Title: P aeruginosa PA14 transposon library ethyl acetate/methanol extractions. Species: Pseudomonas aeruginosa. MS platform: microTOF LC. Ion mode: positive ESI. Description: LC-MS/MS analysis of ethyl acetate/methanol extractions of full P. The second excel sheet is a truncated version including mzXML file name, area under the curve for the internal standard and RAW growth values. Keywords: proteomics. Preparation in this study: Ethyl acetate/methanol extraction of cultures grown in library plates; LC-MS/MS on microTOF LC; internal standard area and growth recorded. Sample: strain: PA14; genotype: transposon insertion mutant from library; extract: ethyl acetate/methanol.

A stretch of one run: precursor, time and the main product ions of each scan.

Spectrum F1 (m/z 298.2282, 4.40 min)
strong (>30%): 159.0680 172.0765 296.2010
medium (5-30%): 130.0661 160.0735 162.0556 175.0648 183.0706 184.0809 186.0915 197.0889 198.0859 212.1114 224.1082

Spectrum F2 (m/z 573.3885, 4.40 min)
strong (>30%): 286.1820 288.1977
medium (5-30%): 287.1869 289.2001

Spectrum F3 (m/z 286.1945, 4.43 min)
strong (>30%): 159.0692 162.0565 184.0776 198.0929
medium (5-30%): 158.0614 172.0768 175.0637 183.0683 185.0830 186.0826 188.0720 199.0961 212.1095 240.1371

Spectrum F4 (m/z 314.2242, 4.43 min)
strong (>30%): 159.0695 172.0778 175.0603
medium (5-30%): 116.0440 146.0609 158.0637 160.0751 162.0573 174.0559 183.0635 184.0745 198.0961 224.1066 312.1963

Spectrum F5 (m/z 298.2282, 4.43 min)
strong (>30%): 159.0690 172.0773
medium (5-30%): 158.0587 160.0740 173.0804 175.0656 183.0631 184.0796 188.0720 196.0750 198.0889 210.0892 224.1144 296.2020

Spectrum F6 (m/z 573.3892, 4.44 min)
strong (>30%): 286.1819 288.1981
medium (5-30%): 287.1857 289.1967

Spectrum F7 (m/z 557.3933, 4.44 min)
strong (>30%): 270.1853 272.2009 286.1786 288.1968
medium (5-30%): 198.0972 271.1904 273.2045 287.1884 289.2009
weak (<5%): 160.0739 240.1393 270.0537 300.1826 333.3890

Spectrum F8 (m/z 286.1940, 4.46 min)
strong (>30%): 158.0623 159.0698 162.0564 172.0772 175.0647 183.0698 184.0775 198.0938
medium (5-30%): 160.0747 185.0842 188.0724 199.0969 212.1094 240.1400

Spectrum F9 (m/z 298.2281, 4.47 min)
strong (>30%): 159.0696 172.0764
medium (5-30%): 144.0511 146.0568 158.0681 160.0730 173.0855 183.0709 185.0837 186.0908 198.0919 210.0914 212.1137 296.2032

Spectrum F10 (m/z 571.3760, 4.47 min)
strong (>30%): 286.1804
medium (5-30%): 287.1837 288.1949
weak (<5%): 270.1824 289.1915 298.2214 300.2050

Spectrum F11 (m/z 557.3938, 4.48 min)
strong (>30%): 270.1868 272.2032 286.1800
medium (5-30%): 271.1878 273.2075 287.1899 288.1967
weak (<5%): 162.0559 185.0809 214.1641 284.2050 289.2028

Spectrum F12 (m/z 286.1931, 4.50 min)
strong (>30%): 159.0690 175.0638 184.0759 198.0924
medium (5-30%): 158.0604 160.0728 162.0550 172.0764 183.0681 185.0810 188.0716 199.0958 212.1064 284.2021

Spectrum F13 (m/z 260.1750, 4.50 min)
strong (>30%): 175.0631
medium (5-30%): 147.0737 159.0725 176.0674 177.0735 186.0542 187.0590 188.0760 258.1515
weak (<5%): 146.0622 162.0567 170.0638 205.0747 240.1297

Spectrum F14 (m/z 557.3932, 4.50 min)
strong (>30%): 270.1863 272.2027 286.1813 288.1970
medium (5-30%): 271.1865 273.2040 287.1869
weak (<5%): 162.0560 174.0518 195.1035 284.1965 289.1953 377.8792 439.2401

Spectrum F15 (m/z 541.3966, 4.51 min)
strong (>30%): 270.1866 272.2028
medium (5-30%): 271.1895 273.2069
weak (<5%): 185.0854

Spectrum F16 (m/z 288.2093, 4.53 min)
strong (>30%): 159.0699 175.0642 186.0879 286.1815
medium (5-30%): 146.0608 147.0696 158.0612 160.0716 162.0566 172.0764 173.0819 176.0688 188.0722 198.0920

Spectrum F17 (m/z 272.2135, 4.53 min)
strong (>30%): 159.0703 172.0772 184.0773 270.1876
medium (5-30%): 160.0725 168.0807 173.0825 185.0833 186.0884
weak (<5%): 130.0669 158.0618 175.0632 187.0951 198.0897

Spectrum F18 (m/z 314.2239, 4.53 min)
strong (>30%): 159.0695 172.0759 175.0643 184.0770 185.0846
medium (5-30%): 146.0620 158.0594 160.0733 162.0544 188.0729 198.0922 216.1053 296.1987 312.1973

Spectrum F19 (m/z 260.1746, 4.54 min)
strong (>30%): 147.0701 175.0661 176.0678 186.0569
medium (5-30%): 130.0662 133.0589 146.0592 174.0768 187.0552 188.0705 189.0786 203.0984 243.1613 258.1453

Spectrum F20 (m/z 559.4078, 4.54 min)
strong (>30%): 270.1877 272.2032 288.1946
medium (5-30%): 271.1925 273.2039 289.2032
weak (<5%): 159.0674 185.0813 186.0842 286.1884 290.2095 298.2201 358.3137 402.1709

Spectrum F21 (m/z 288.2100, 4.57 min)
strong (>30%): 159.0701 175.0647 186.0891
medium (5-30%): 146.0623 147.0693 158.0613 160.0720 162.0568 172.0772 176.0699 188.0714 270.1854 286.1834
weak (<5%): 173.0822

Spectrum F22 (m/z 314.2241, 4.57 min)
strong (>30%): 159.0695 172.0782 184.0763
medium (5-30%): 146.0625 160.0750 162.0570 174.0619 175.0652 176.0681 185.0823 188.0701 196.0761 198.0906 312.2002

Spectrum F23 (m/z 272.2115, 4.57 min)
strong (>30%): 159.0695 172.0762 184.0763 186.0607 270.1854
medium (5-30%): 160.0732 173.0814 175.0674 185.0843 188.0721 198.0949
weak (<5%): 168.0862 174.0753 176.0657

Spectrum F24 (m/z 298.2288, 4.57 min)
strong (>30%): 159.0691 172.0775
medium (5-30%): 158.0635 160.0720 162.0568 173.0818 175.0660 184.0758 185.0858 186.0931 198.0935 210.0924 212.1082 296.2026

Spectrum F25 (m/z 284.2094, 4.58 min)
strong (>30%): 175.0640 186.0599
medium (5-30%): 146.0606 147.0667 159.0692 162.0582 172.0772 174.0566 176.0704 184.0777 188.0724 198.0895 200.0724 201.0811

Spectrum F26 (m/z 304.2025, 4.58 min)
strong (>30%): 175.0644
medium (5-30%): 125.0988 128.9926 130.0662 137.0710 146.0659 159.0694 174.0516 188.0703 202.0883 214.0892 286.1828 301.2149 302.2052

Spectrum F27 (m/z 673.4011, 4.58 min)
strong (>30%): 315.1086 381.2627 503.2488 527.3205
medium (5-30%): 137.1308 157.0401 159.0754 209.0919 211.1324 286.1701 295.1459 297.2522 352.2823 393.1716

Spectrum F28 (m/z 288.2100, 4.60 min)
strong (>30%): 159.0701 162.0564 175.0646 186.0882 286.1829
medium (5-30%): 146.0612 147.0683 158.0609 160.0730 172.0773 176.0688 188.0726 189.0768 214.1220

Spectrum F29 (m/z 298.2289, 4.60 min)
strong (>30%): 159.0686 172.0770
medium (5-30%): 146.0601 160.0728 173.0818 176.0685 184.0768 185.0782 186.0892 198.0925 199.0986 210.0939 296.2007
weak (<5%): 145.0504

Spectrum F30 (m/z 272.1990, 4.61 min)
strong (>30%): 159.0713 172.0732 175.0596 184.0748 185.0796 186.0620 270.1845
medium (5-30%): 104.0528 160.0684 173.0770 176.0634 188.0675 198.0877 200.0699
